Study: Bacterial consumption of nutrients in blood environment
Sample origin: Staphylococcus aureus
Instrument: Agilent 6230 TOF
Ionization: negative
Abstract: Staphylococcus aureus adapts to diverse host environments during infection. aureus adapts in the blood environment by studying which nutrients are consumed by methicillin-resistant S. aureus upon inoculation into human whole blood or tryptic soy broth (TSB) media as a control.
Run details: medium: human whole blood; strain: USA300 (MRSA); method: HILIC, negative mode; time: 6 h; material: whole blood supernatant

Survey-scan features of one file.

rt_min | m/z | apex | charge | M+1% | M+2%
2.91 | 469.138 | 1.3e4 | - | - | -
2.91 | 587.247 | 9.9e3 | 1 | 54 | -
2.91 | 161.001 | 7.6e3 | - | - | -
2.91 | 671.039 | 6.6e3 | - | - | -
2.91 | 543.138 | 6.5e3 | - | - | -
2.91 | 512.123 | 6.2e3 | - | - | -
2.93 | 681.316 | 2.5e4 | 1 | 46 | -
2.93 | 551.081 | 2.0e4 | - | - | -
2.93 | 418.116 | 1.9e4 | - | - | -
2.93 | 401.127 | 1.7e4 | - | - | -
2.93 | 655.299 | 1.7e4 | 1 | 40 | -
2.93 | 669.314 | 1.6e4 | 1 | 45 | -
2.93 | 379.097 | 1.5e4 | - | - | -
2.93 | 683.326 | 9.5e3 | - | - | -
2.93 | 540.266 | 8.5e3 | - | - | -
2.93 | 573.231 | 8.5e3 | - | - | -
2.93 | 501.272 | 7.8e3 | - | - | -
2.93 | 1023.045 | 6.6e3 | - | - | -
2.93 | 796.219 | 6.5e3 | - | - | -
2.95 | 667.301 | 3.5e4 | 1 | 42 | -
2.95 | 480.308 | 3.4e4 | 1 | 28 | -
2.95 | 578.284 | 3.3e4 | 1 | 33 | -
2.95 | 500.276 | 2.3e4 | - | - | -
2.95 | 598.252 | 2.1e4 | - | - | -
2.95 | 250.058 | 1.4e4 | - | - | -
2.95 | 312.059 | 1.4e4 | - | - | -
2.95 | 601.262 | 1.0e4 | - | - | -
2.95 | 373.056 | 9.1e3 | - | - | -
2.95 | 695.332 | 9.0e3 | 1 | 70 | -
2.95 | 84.976 | 8.8e3 | - | - | -
2.95 | 600.270 | 8.6e3 | - | - | -
2.95 | 201.041 | 8.4e3 | - | - | -
2.95 | 251.065 | 7.9e3 | - | - | -
2.95 | 161.912 | 7.9e3 | - | - | -
2.95 | 245.041 | 7.6e3 | - | - | -
2.95 | 178.903 | 7.3e3 | - | - | -
2.95 | 126.982 | 6.3e3 | - | - | -
2.96 | 264.942 | 1.1e4 | - | - | -
2.96 | 553.265 | 9.9e3 | - | - | -
2.96 | 567.278 | 7.3e3 | - | - | -
2.96 | 252.057 | 7.1e3 | - | - | -
2.96 | 511.061 | 6.4e3 | - | - | -
2.96 | 794.205 | 6.1e3 | - | - | -
2.98 | 576.268 | 3.1e4 | 1 | 30 | -
2.98 | 111.003 | 1.0e4 | - | - | -
2.98 | 539.253 | 8.3e3 | - | - | -
2.98 | 245.044 | 6.3e3 | - | - | -
2.98 | 554.272 | 6.2e3 | - | - | -
2.98 | 665.316 | 6.0e3 | - | - | -
2.98 | 535.226 | 5.9e3 | - | - | -
3.00 | 135.025 | 2.4e4 | - | - | -
3.00 | 116.951 | 1.1e4 | - | - | -
3.00 | 493.211 | 8.4e3 | - | - | -
3.00 | 696.229 | 6.2e3 | - | - | -
3.01 | 505.246 | 1.7e4 | 1 | 36 | -
3.01 | 516.208 | 1.1e4 | - | - | -
3.01 | 674.781 | 1.0e4 | - | - | -
3.01 | 270.929 | 9.4e3 | - | - | -
3.01 | 353.197 | 9.0e3 | - | - | -
3.01 | 248.040 | 7.7e3 | - | - | -
3.01 | 400.910 | 6.2e3 | - | - | -
3.03 | 554.821 | 1.4e4 | - | - | -
3.03 | 293.046 | 1.0e4 | - | - | -
3.03 | 219.052 | 7.2e3 | - | - | -
3.05 | 491.231 | 2.3e4 | 1 | 34 | -
3.05 | 116.927 | 2.1e4 | - | - | -
3.05 | 1011.653 | 2.0e4 | 1 | 85 | 44
3.05 | 1025.667 | 1.7e4 | 1 | 77 | 42
3.05 | 195.042 | 1.4e4 | - | - | -
3.05 | 173.007 | 1.3e4 | - | - | -
3.05 | 180.839 | 9.4e3 | - | - | -
3.05 | 997.638 | 9.4e3 | 1 | 81 | -
3.05 | 576.803 | 9.4e3 | - | - | -
3.05 | 218.963 | 7.7e3 | - | - | -
3.05 | 530.223 | 7.3e3 | - | - | -
3.05 | 204.033 | 7.2e3 | - | - | -
3.05 | 1039.681 | 6.8e3 | 1 | 82 | -
3.05 | 507.225 | 6.4e3 | - | - | -
3.05 | 208.018 | 6.3e3 | - | - | -
3.05 | 536.242 | 6.2e3 | - | - | -
3.05 | 848.711 | 6.2e3 | - | - | -
3.06 | 574.253 | 3.1e4 | 1 | 37 | -
3.06 | 847.694 | 1.0e4 | - | - | -
3.06 | 861.709 | 8.5e3 | - | - | -
3.06 | 175.029 | 7.5e3 | - | - | -
3.06 | 588.111 | 6.8e3 | - | - | -
3.06 | 875.725 | 6.6e3 | 1 | 57 | -
3.06 | 792.186 | 6.2e3 | - | - | -
3.08 | 417.075 | 2.1e4 | - | - | -
3.08 | 309.156 | 9.0e3 | - | - | -
3.08 | 596.239 | 7.3e3 | - | - | -
3.08 | 180.032 | 6.9e3 | - | - | -
3.10 | 452.276 | 3.0e4 | 1 | 30 | -
3.10 | 1037.995 | 9.0e3 | - | - | -
3.10 | 317.032 | 7.2e3 | - | - | -
3.10 | 514.802 | 6.9e3 | - | - | -
3.10 | 295.105 | 6.9e3 | - | - | -
3.10 | 543.128 | 6.4e3 | - | - | -
3.11 | 550.254 | 2.5e4 | 1 | 27 | -
3.11 | 336.886 | 1.6e4 | - | - | -
3.11 | 265.145 | 1.4e4 | - | - | -
3.11 | 394.844 | 9.1e3 | - | - | -
3.11 | 772.755 | 7.5e3 | - | - | -
3.11 | 167.010 | 6.1e3 | - | - | -
3.13 | 107.992 | 2.2e4 | - | - | -
3.13 | 529.109 | 7.1e3 | - | - | -
3.15 | 237.964 | 3.4e4 | - | - | -
3.15 | 456.844 | 1.1e4 | - | - | -
3.15 | 237.071 | 1.0e4 | - | - | -
3.15 | 400.914 | 6.7e3 | - | - | -
3.15 | 204.036 | 6.7e3 | - | - | -
3.15 | 696.763 | 6.0e3 | - | - | -
3.16 | 62.988 | 2.3e4 | - | - | -
3.16 | 232.934 | 1.5e4 | - | - | -
3.16 | 176.841 | 1.4e4 | - | - | -
3.16 | 240.007 | 1.2e4 | - | - | -
3.16 | 212.012 | 9.5e3 | - | - | -
3.16 | 151.873 | 9.1e3 | - | - | -
3.16 | 236.091 | 8.6e3 | - | - | -
3.16 | 164.007 | 7.8e3 | - | - | -
3.16 | 293.176 | 7.5e3 | - | - | -
3.16 | 72.993 | 7.2e3 | - | - | -
3.16 | 323.164 | 6.9e3 | - | - | -
3.18 | 314.168 | 7.4e3 | - | - | -
3.20 | 111.860 | 8.9e3 | - | - | -
3.20 | 362.940 | 6.8e3 | - | - | -
3.21 | 252.908 | 1.5e4 | - | - | -
3.21 | 499.173 | 1.4e4 | - | - | -
3.21 | 885.547 | 8.9e3 | - | - | -
3.21 | 622.234 | 7.4e3 | - | - | -
3.23 | 200.096 | 1.6e4 | - | - | -
3.23 | 160.971 | 1.6e4 | - | - | -
3.23 | 524.253 | 1.5e4 | - | - | -
3.23 | 274.896 | 9.1e3 | - | - | -
3.23 | 311.049 | 8.6e3 | - | - | -
3.23 | 218.966 | 8.3e3 | - | - | -
3.23 | 138.968 | 6.8e3 | - | - | -
3.25 | 156.864 | 1.1e4 | - | - | -
3.25 | 284.041 | 6.6e3 | - | - | -
3.25 | 581.208 | 6.0e3 | - | - | -
3.26 | 476.218 | 1.2e4 | 1 | 45 | -
3.26 | 643.211 | 8.3e3 | - | - | -
3.26 | 267.115 | 8.0e3 | - | - | -
3.26 | 175.035 | 7.7e3 | - | - | -
3.26 | 414.216 | 6.8e3 | - | - | -
3.28 | 165.020 | 2.7e4 | - | - | -
3.28 | 157.862 | 1.8e4 | - | - | -
3.28 | 378.240 | 1.8e4 | - | - | -
3.28 | 100.002 | 9.6e3 | - | - | -
3.28 | 741.187 | 6.9e3 | - | - | -
3.28 | 383.140 | 6.4e3 | - | - | -
3.28 | 499.302 | 5.9e3 | - | - | -
3.30 | 179.053 | 1.2e4 | - | - | -
3.30 | 339.092 | 1.1e4 | - | - | -
3.30 | 445.134 | 8.2e3 | - | - | -
3.30 | 317.027 | 6.6e3 | - | - | -
3.31 | 157.009 | 1.4e4 | - | - | -
3.31 | 387.113 | 1.1e4 | - | - | -
3.31 | 270.917 | 1.0e4 | - | - | -
3.31 | 242.089 | 9.0e3 | - | - | -
3.31 | 174.962 | 8.8e3 | - | - | -
3.31 | 166.015 | 8.1e3 | - | - | -
3.31 | 682.325 | 5.9e3 | - | - | -
3.33 | 201.800 | 9.7e3 | - | - | -
3.35 | 277.070 | 1.5e4 | - | - | -
3.35 | 304.088 | 1.3e4 | - | - | -
3.35 | 293.062 | 9.8e3 | - | - | -
3.35 | 279.068 | 9.4e3 | - | - | -
3.35 | 272.913 | 8.3e3 | - | - | -
3.35 | 175.037 | 8.0e3 | - | - | -
3.35 | 482.138 | 7.0e3 | - | - | -
3.35 | 320.088 | 6.9e3 | - | - | -
3.36 | 147.026 | 1.2e4 | - | - | -
3.36 | 1021.639 | 1.1e4 | - | - | -
3.36 | 204.980 | 9.0e3 | - | - | -
3.36 | 139.013 | 7.8e3 | - | - | -
3.36 | 236.087 | 6.7e3 | - | - | -
3.36 | 668.305 | 6.3e3 | - | - | -
3.36 | 285.053 | 6.2e3 | - | - | -
3.36 | 397.144 | 6.0e3 | - | - | -
3.38 | 681.319 | 1.2e4 | - | - | -
3.38 | 211.959 | 9.8e3 | - | - | -
3.38 | 573.062 | 8.2e3 | - | - | -
3.38 | 248.044 | 7.5e3 | - | - | -
3.38 | 511.061 | 7.4e3 | - | - | -
3.38 | 203.047 | 7.1e3 | - | - | -
3.38 | 376.222 | 7.1e3 | - | - | -
3.38 | 389.125 | 6.3e3 | - | - | -
3.40 | 453.102 | 2.5e4 | 1 | 22 | 26
3.40 | 154.926 | 2.4e4 | - | - | -
3.40 | 144.032 | 2.1e4 | - | - | -
3.40 | 401.129 | 2.0e4 | 1 | 21 | -
3.40 | 202.093 | 1.2e4 | - | - | -
3.40 | 404.105 | 1.2e4 | - | - | -
3.40 | 219.053 | 7.7e3 | - | - | -
3.40 | 167.017 | 7.0e3 | - | - | -
3.40 | 309.986 | 6.5e3 | - | - | -
3.40 | 298.081 | 6.2e3 | - | - | -
3.41 | 269.129 | 1.8e4 | 1 | 21 | -
3.41 | 240.098 | 1.5e4 | - | - | -
